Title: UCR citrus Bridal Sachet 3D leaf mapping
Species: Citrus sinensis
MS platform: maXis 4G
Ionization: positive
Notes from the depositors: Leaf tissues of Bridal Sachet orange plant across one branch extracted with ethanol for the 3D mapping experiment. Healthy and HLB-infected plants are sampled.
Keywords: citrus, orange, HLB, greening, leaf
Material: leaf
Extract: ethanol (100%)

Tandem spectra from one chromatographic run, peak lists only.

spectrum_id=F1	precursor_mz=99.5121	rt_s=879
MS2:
79.001 : 0.32
87.008 : 0.06
88.004 : 0.34
89.004 : 0.18
92.951 : 0.04
97.010 : 1.00
98.006 : 0.17

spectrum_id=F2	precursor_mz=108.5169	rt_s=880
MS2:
78.004 : 0.55
80.999 : 0.36
96.010 : 1.00
98.013 : 0.96

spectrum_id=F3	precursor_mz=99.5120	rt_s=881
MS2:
88.003 : 0.58
88.022 : 0.14
96.010 : 0.24
97.009 : 1.00
98.006 : 0.24

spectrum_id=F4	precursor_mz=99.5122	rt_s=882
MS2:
77.998 : 0.21
87.005 : 0.56
88.007 : 0.10
88.024 : 0.19
90.936 : 0.09
90.949 : 0.10
91.009 : 0.12
96.008 : 0.63
97.009 : 1.00
98.008 : 0.31

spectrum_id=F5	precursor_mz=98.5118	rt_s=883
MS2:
77.999 : 0.09
86.007 : 0.13
87.004 : 1.00
88.004 : 0.09
90.945 : 0.17
96.011 : 0.67
97.007 : 0.19

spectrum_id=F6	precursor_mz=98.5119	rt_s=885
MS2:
78.000 : 0.07
86.004 : 0.04
87.004 : 1.00
87.058 : 0.11
88.006 : 0.09
90.946 : 0.10
95.013 : 0.05
96.010 : 0.79
97.010 : 0.09

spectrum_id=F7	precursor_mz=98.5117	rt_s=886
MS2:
79.023 : 0.06
86.027 : 0.04
87.004 : 0.74
87.053 : 0.04
88.006 : 0.06
95.011 : 0.12
95.035 : 0.09
96.008 : 1.00

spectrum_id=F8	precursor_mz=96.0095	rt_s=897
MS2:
77.003 : 0.02
77.999 : 0.11
82.001 : 0.02
86.008 : 0.04
87.004 : 1.00
88.010 : 0.06
89.004 : 0.03
96.010 : 0.40

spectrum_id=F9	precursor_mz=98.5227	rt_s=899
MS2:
78.001 : 0.03
82.998 : 0.05
86.008 : 0.08
87.004 : 1.00
88.006 : 0.09
90.948 : 0.11
92.952 : 0.02
95.011 : 0.03
96.010 : 0.34
97.012 : 0.07
